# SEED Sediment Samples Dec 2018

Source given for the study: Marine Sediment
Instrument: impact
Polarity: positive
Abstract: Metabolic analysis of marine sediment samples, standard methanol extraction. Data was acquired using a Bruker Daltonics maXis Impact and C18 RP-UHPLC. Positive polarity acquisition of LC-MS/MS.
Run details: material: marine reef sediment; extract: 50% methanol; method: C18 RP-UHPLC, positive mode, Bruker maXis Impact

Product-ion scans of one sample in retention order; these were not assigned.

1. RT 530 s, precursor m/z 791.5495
High [>30%]: 791.5480 | Mid [10-30%]: 789.5319 | Low [<10%]: 200.9511,226.9534,158.9633,216.9185,769.8182

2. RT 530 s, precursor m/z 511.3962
High [>30%]: 511.3979 | Mid [10-30%]: 508.3296 | Low [<10%]: 509.6500,283.2608,256.2627,509.2567,284.2645,481.3242,508.8276

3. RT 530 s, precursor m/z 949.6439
High [>30%]: 949.6440 | Low [<10%]: 226.9510,336.9239,200.9521,472.9027,410.8628,947.6190

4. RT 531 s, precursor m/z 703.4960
High [>30%]: 703.4952 | Low [<10%]: 226.9503,700.4731

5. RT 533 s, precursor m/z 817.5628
High [>30%]: 817.5630 | Low [<10%]: 226.9513

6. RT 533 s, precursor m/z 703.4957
High [>30%]: 703.4928,701.4779,226.9503 | Mid [10-30%]: 158.9643 | Low [<10%]: 680.7518,681.0892,294.8720,184.8867,362.8481,670.9240

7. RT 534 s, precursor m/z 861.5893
High [>30%]: 861.5843 | Mid [10-30%]: 226.9532 | Low [<10%]: 158.9618,837.8500,320.8625,90.9777,796.5310,793.4839,200.9474,216.9207,252.8816

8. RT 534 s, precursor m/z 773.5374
High [>30%]: 773.5361 | Low [<10%]: 226.9514

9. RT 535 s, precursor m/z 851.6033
High [>30%]: 851.6042 | Low [<10%]: 818.5443,446.8958,226.9487,310.9294,808.8320,410.9710,378.9023,514.9012,819.0326,200.9503,808.1661,849.5395

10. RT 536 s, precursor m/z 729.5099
High [>30%]: 729.5096 | Low [<10%]: 226.9494,320.8610,158.9638,252.8730,200.9516,727.5024,184.8918,727.4675

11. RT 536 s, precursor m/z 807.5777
High [>30%]: 807.5776 | Low [<10%]: 226.9480,774.5043

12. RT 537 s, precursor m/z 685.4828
High [>30%]: 685.4835 | Low [<10%]: 216.9240,158.9646,226.9515,620.4070,200.9502,683.4243,307.2613

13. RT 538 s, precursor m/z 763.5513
High [>30%]: 763.5503 | Low [<10%]: 226.9499,730.9839,730.4825

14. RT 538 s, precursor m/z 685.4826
High [>30%]: 685.4833 | Mid [10-30%]: 226.9508 | Low [<10%]: 216.9200,683.4591,200.9454,620.3939,158.9608

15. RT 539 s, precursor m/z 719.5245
High [>30%]: 719.5242 | Low [<10%]: 174.9512,378.9109

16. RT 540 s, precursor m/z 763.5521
High [>30%]: 763.5491,226.9500 | Mid [10-30%]: 739.7935,739.4543,216.9204,200.9510,158.9637,352.8965,740.1287 | Low [<10%]: 761.5385,740.7975,184.8859,218.9222,556.7579

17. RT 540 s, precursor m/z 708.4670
High [>30%]: 708.4692 | Mid [10-30%]: 200.9520 | Low [<10%]: 706.4457,368.8839,446.8037,226.9495,252.8810,643.0688,216.9221,705.5110,184.8870

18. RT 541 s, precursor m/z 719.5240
High [>30%]: 719.5237 | Low [<10%]: 686.9549,310.9250,174.9491,200.9540,686.4586,242.9370,695.7767,378.9112,388.8571,717.5024

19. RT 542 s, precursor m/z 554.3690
High [>30%]: 554.3662,552.3522,552.8538 | Mid [10-30%]: 551.6307 | Low [<10%]: 158.9627,226.9462,552.6368,216.9234,550.6253,280.8939

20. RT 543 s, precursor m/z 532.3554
High [>30%]: 532.3550 | Mid [10-30%]: 200.9494 | Low [<10%]: 158.9620,530.8448,530.3422,90.9764,184.8866

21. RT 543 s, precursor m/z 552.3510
High [>30%]: 550.6257 | Mid [10-30%]: 552.3513 | Low [<10%]: 158.9601

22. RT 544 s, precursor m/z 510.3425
High [>30%]: 256.2626,283.2615,510.3411 | Mid [10-30%]: 284.2629,257.2660 | Low [<10%]: 274.2674,184.8869,255.2280,88.0767,228.2324,311.2913,158.9604

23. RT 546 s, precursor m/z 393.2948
High [>30%]: 149.0217 | Mid [10-30%]: 393.2938,150.0254 | Low [<10%]: 281.1702,167.0333,121.0285

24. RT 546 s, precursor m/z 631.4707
High [>30%]: 631.4700 | Mid [10-30%]: 226.9501 | Low [<10%]: 158.9615,294.8646,242.8437,200.9502,226.8740,184.8847

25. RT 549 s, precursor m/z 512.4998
High [>30%]: 512.4988,256.2601,283.2614 | Mid [10-30%]: 257.2664,284.2638,274.2704 | Low [<10%]: 228.2306,311.2917,184.8869,252.8703,102.0916,285.2704,88.0742,90.9759,510.3405,312.2900,246.2405,272.2612

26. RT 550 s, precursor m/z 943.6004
High [>30%]: 943.5984 | Mid [10-30%]: 226.9485 | Low [<10%]: 794.4809,200.9492,158.9611,878.0680,794.9777,795.4812,877.5640,878.5643,216.9193,307.2626,777.5496,362.9229,336.9198,941.5597

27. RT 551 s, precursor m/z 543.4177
High [>30%]: 543.4192,200.9488 | Low [<10%]: 226.8729,256.2585,252.8756,158.9638,541.5323,311.2976,90.9753,216.9228,283.2671,294.8558

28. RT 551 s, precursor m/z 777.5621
High [>30%]: 777.5629,774.5051 | Mid [10-30%]: 775.0024,775.5014 | Low [<10%]: 200.9491,776.0107,437.1911,226.9505,336.9210,742.4716,184.8844,368.8833,174.9523,404.9066,310.9223,388.8463,242.9333,232.9080,436.8633,472.9010

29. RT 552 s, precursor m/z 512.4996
High [>30%]: 256.2603,283.2601,512.4987,257.2628 | Mid [10-30%]: 228.2298,284.2653,184.8885 | Low [<10%]: 311.2928,102.0925,274.2702,252.8753,312.2932

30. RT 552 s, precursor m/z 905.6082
High [>30%]: 905.6096,226.9484 | Mid [10-30%]: 877.5616,430.9045 | Low [<10%]: 362.9203,901.5825,200.9490,158.9598,878.0707,566.8688,902.0591,833.5344,140.0636,307.2653,562.8135,498.8961,878.5608,199.1684,834.0473

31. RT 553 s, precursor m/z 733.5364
High [>30%]: 733.5366 | Mid [10-30%]: 730.4718,730.9780,226.9488,200.9480 | Low [<10%]: 731.4800,158.9625,227.1984,731.9844,336.9274,90.9771,326.8901,462.8730,252.8720,378.9132

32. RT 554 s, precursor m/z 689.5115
High [>30%]: 689.5095 | Mid [10-30%]: 686.4553 | Low [<10%]: 226.9492,686.9481,687.4550,216.9202,158.9610,200.9525,352.9010,90.9746,294.9341,80.9461,654.4111

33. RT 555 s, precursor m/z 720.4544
High [>30%]: 720.4551 | Mid [10-30%]: 718.7751 | Low [<10%]: 227.1987,310.9230,200.9505,158.9616,252.8722,310.8307,242.9358,378.9106,174.9519,226.9500,686.9492,346.7864,446.8054,320.8588,184.8881,686.4575,695.1041,574.3666

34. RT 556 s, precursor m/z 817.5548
High [>30%]: 817.5555 | Low [<10%]: 226.9461,200.9506,216.9237,158.9594,310.9245,815.4981,420.8746,410.8468

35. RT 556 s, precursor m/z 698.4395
High [>30%]: 698.4416 | Low [<10%]: 226.9473,227.1952,158.9615,200.9479,664.4364,294.8572,674.7436,665.4432,90.9746,664.9296,140.0635,675.7570,498.8224,696.0957

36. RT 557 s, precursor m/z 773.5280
High [>30%]: 773.5281 | Low [<10%]: 226.9482,200.9504,158.9627,362.9213,430.9116

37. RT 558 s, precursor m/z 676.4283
High [>30%]: 676.4269 | Mid [10-30%]: 200.9492 | Low [<10%]: 336.9216,674.7505,227.1964,226.9477,656.3970,228.2016,90.9758,656.0697,158.9628

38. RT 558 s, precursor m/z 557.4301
High [>30%]: 557.4321 | Low [<10%]: 554.8737,226.9479,158.9613,216.9204,284.8114,90.9751,218.9166,555.3606,184.8855,200.9480,226.8767,554.6432

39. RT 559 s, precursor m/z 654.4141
High [>30%]: 654.4146 | Low [<10%]: 227.1963,228.2005,226.9467,184.8857,90.9741,554.8333

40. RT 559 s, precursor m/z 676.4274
High [>30%]: 676.4271,200.9493 | Mid [10-30%]: 336.9246 | Low [<10%]: 674.7490,226.9486,404.9075,216.9195,158.9601,268.9369

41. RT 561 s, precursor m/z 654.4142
High [>30%]: 654.4146 | Low [<10%]: 227.1997,158.9628,216.9212,226.9485,252.8746,651.4006,554.3186,184.8901,200.9478,554.8120,631.0526

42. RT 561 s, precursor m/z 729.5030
High [>30%]: 729.5015 | Low [<10%]: 320.8575,226.9475,388.8425,727.9606,252.8741,218.9167,200.9483,727.4695,699.4527,698.4385,158.9596,90.9745,184.8837,632.4003,704.4283,698.9390,632.9055,253.8707,318.8680,216.9206,264.9256

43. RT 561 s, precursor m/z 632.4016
High [>30%]: 632.4013 | Low [<10%]: 227.1978,226.9489,158.9619

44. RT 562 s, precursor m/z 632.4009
High [>30%]: 632.4006 | Low [<10%]: 227.1983,226.9478,158.9618,228.1998,294.8595,612.7129

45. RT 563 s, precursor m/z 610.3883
High [>30%]: 610.3883 | Low [<10%]: 200.9485,227.1978

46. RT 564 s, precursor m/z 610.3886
High [>30%]: 610.3879 | Low [<10%]: 200.9485,227.1961

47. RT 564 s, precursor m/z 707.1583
High [>30%]: 707.1586 | Low [<10%]: 200.9499,226.9471,336.9204,676.4229,610.3839,216.9153,610.8854,676.9298,174.9498,158.9630,90.9772,252.8718,243.9450,589.3796,242.9367,588.3762

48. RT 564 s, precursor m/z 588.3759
High [>30%]: 588.3753 | Low [<10%]: 227.1976,568.3520

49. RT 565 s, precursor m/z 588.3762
High [>30%]: 588.3760 | Low [<10%]: 227.1967

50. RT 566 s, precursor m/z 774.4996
High [>30%]: 774.4984 | Mid [10-30%]: 625.3743,200.9491,625.8793 | Low [<10%]: 226.9469,362.9211,158.9623,336.9212,772.5162,771.4939,772.0040,320.8573,588.3737,626.3746,430.9064,378.9072,368.8796,708.9575,226.8713,294.8615,588.8907,307.2618,216.9247,566.8555,708.7850,626.8923

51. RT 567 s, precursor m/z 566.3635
High [>30%]: 566.3628 | Low [<10%]: 227.1981,226.9480
